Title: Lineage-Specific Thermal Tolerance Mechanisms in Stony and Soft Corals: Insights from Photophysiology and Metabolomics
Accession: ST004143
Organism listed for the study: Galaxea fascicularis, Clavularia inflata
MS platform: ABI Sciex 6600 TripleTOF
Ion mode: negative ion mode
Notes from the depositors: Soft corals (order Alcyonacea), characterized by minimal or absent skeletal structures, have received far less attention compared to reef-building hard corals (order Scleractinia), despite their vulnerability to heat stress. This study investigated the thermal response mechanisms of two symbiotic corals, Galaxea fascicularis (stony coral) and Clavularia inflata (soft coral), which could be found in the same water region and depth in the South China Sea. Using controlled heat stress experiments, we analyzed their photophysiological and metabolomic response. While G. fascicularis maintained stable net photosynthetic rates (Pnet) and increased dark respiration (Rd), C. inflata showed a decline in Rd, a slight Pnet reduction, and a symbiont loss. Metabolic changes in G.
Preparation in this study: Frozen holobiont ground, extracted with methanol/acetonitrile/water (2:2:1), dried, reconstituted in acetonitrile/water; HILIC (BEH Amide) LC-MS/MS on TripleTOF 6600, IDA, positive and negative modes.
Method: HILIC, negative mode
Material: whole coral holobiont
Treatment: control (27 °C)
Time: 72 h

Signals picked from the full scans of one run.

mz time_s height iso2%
167.0816 122 4.4e3 -
716.2927 122 4.4e3 -
255.0447 122 4.1e3 -
678.3580 122 4.0e3 -
188.0029 122 4.0e3 -
289.1803 122 3.9e3 -
965.5273 122 3.7e3 -
1003.5666 122 3.0e3 -
926.5724 122 2.9e3 -
368.2793 122 2.6e3 -
237.0332 122 2.5e3 -
245.0128 122 2.4e3 -
969.5455 122 1.3e4 -
527.2087 122 9.9e3 -
129.0190 122 9.7e3 -
999.5662 122 7.0e3 -
1130.5692 122 4.1e3 -
206.9910 122 3.5e3 -
705.3763 122 3.4e3 -
656.5801 122 3.2e3 -
208.9856 122 2.4e3 -
591.3397 123 1.3e4 -
790.5568 123 9.2e3 -
358.1679 123 6.3e3 -
480.2051 123 5.0e3 -
714.2783 123 3.9e3 -
236.0049 123 3.6e3 -
302.0324 123 3.5e3 -
539.2416 123 2.9e3 -
438.1618 123 2.8e3 -
190.0179 124 5.1e3 -
780.1987 124 2.6e3 -
316.0490 124 1.5e4 -
79.9574 124 1.3e4 -
490.2929 124 1.2e4 -
685.4911 124 1.1e4 -
192.0296 124 6.6e3 -
207.9838 124 5.5e3 -
508.2335 124 5.1e3 -
236.9929 124 3.9e3 -
656.3397 124 3.0e3 -
209.9818 124 2.5e3 -
637.3269 125 3.2e4 12
232.0271 125 1.6e4 -
191.0195 125 1.5e4 -
969.5294 125 1.3e4 -
235.0027 125 1.1e4 -
226.9959 125 1.1e4 -
518.0354 125 1.0e4 -
254.0139 125 7.8e3 -
691.0490 125 6.9e3 -
233.0243 125 6.7e3 -
363.0319 125 5.7e3 -
528.2728 125 5.3e3 -
257.0763 125 5.2e3 -
228.9935 125 4.9e3 -
830.5162 125 4.6e3 -
601.2693 125 4.2e3 -
385.0131 125 4.2e3 -
260.0230 125 3.7e3 -
540.0170 125 3.5e3 -
840.2160 125 3.5e3 -
364.0358 125 3.3e3 -
355.0797 125 2.7e3 -
272.0059 125 2.7e3 -
320.0728 125 2.4e3 -
947.5496 125 2.4e3 -
293.0545 126 2.9e3 -
550.2459 126 2.7e3 -
278.1396 126 2.3e3 -
1003.5731 126 2.3e3 -
728.2991 127 1.6e4 19
577.3046 127 6.2e3 -
344.1170 127 3.6e3 -
1046.5483 127 2.7e3 -
833.5750 128 1.4e4 -
923.5579 128 1.4e4 45
895.5265 128 1.2e4 29
635.3104 128 5.0e3 -
609.2951 128 4.6e3 -
945.5347 128 4.5e3 -
267.1446 128 3.7e3 -
588.2661 128 3.5e3 -
670.1964 128 3.2e3 -
356.1522 128 2.7e3 -
561.2443 128 2.6e3 -
338.0703 128 2.6e3 -
575.2887 128 2.5e3 -
539.2482 128 2.5e3 -
862.6077 128 4.4e3 -
939.5831 128 4.1e3 -
893.5158 128 2.8e3 -
813.5611 129 3.6e3 -
709.3185 129 2.6e3 -
791.5660 130 1.9e4 -
147.0448 130 9.9e3 -
789.5524 130 6.6e3 -
627.2813 130 6.4e3 -
345.1187 130 4.8e3 -
478.2929 130 3.7e3 -
682.2969 130 3.5e3 -
348.1890 130 2.6e3 -
498.2864 130 2.3e3 -
763.5381 130 1.8e4 -
804.5453 130 1.6e4 -
390.1547 130 8.8e3 -
579.2523 130 8.7e3 33
604.2591 130 8.3e3 -
466.3184 130 7.9e3 -
606.2740 130 7.1e3 -
983.5719 130 6.0e3 -
622.3737 130 5.7e3 -
623.3582 130 3.5e3 -
807.4892 130 3.0e3 -
603.2969 130 2.6e3 -
440.2262 130 2.3e3 -
684.2664 131 3.2e4 11
543.2790 131 1.8e4 -
577.2431 131 1.7e4 -
239.1283 131 9.9e3 -
166.0550 131 8.0e3 -
277.1078 131 4.9e3 -
119.0498 131 3.1e3 -
706.2858 131 2.9e3 -
541.2639 132 1.6e4 -
936.6585 132 7.0e3 -
761.5239 132 3.9e3 -
835.5296 132 3.2e3 -
807.4964 132 2.9e3 -
1019.5496 132 2.5e4 -
1015.5621 132 1.3e4 -
1021.5562 132 1.0e4 -
702.4574 132 5.7e3 -
546.3288 132 4.0e3 -
940.5597 133 6.4e3 -
159.0659 133 4.4e3 -
699.3583 133 2.9e3 -
793.5347 133 2.4e3 -
933.5924 134 2.4e4 20
955.5429 134 1.7e4 -
959.5645 134 1.5e4 -
968.7166 134 1.3e4 33
907.5656 134 4.8e3 -
916.5916 134 3.0e3 -
143.1073 134 3.0e3 -
230.1401 134 2.9e3 -
997.5556 134 2.9e4 26
141.0555 134 1.6e4 -
954.6780 134 4.0e3 -
774.5431 135 2.4e4 -
772.5231 135 6.0e3 -
532.3843 135 4.8e3 -
971.5326 135 4.6e3 -
848.5823 135 4.1e3 -
970.5344 135 4.0e3 -
880.6350 136 2.9e4 -
892.6061 136 2.0e4 -
921.5577 136 1.5e4 -
904.5907 136 1.4e4 -
942.5721 136 1.2e4 -
940.5738 136 9.2e3 -
822.5665 136 8.6e3 -
885.6383 136 6.9e3 -
910.6186 136 6.0e3 -
876.6105 136 6.0e3 -
890.5883 136 4.5e3 -
762.5310 136 3.9e3 -
739.5075 136 3.2e3 -
896.6354 136 3.3e4 31
894.6180 136 1.6e4 -
764.5482 136 1.3e4 -
837.5937 136 8.5e3 -
928.5903 136 7.8e3 -
748.1515 136 7.2e3 -
862.5692 136 7.1e3 -
508.3028 136 6.2e3 -
709.5140 136 5.7e3 -
924.6434 136 5.2e3 -
791.5367 136 5.1e3 -
899.6119 136 3.9e3 -
746.1418 136 3.8e3 -
966.7091 136 3.4e3 -
153.0920 136 2.6e3 -
926.5858 136 2.5e3 -
987.5783 136 2.4e3 -
914.5425 137 2.2e4 18
734.5120 137 1.7e4 -
913.5560 137 1.2e4 -
938.6773 137 6.4e3 -
955.6024 137 6.1e3 -
949.5572 137 5.7e3 -
822.4376 137 5.1e3 -
937.5990 137 3.4e3 -
785.5056 137 3.3e3 -
900.5630 138 1.4e4 -
720.2107 138 1.4e4 18
911.5748 138 1.0e4 -
896.5312 138 6.5e3 -
1076.7497 138 3.1e3 -
788.5234 138 1.6e4 -
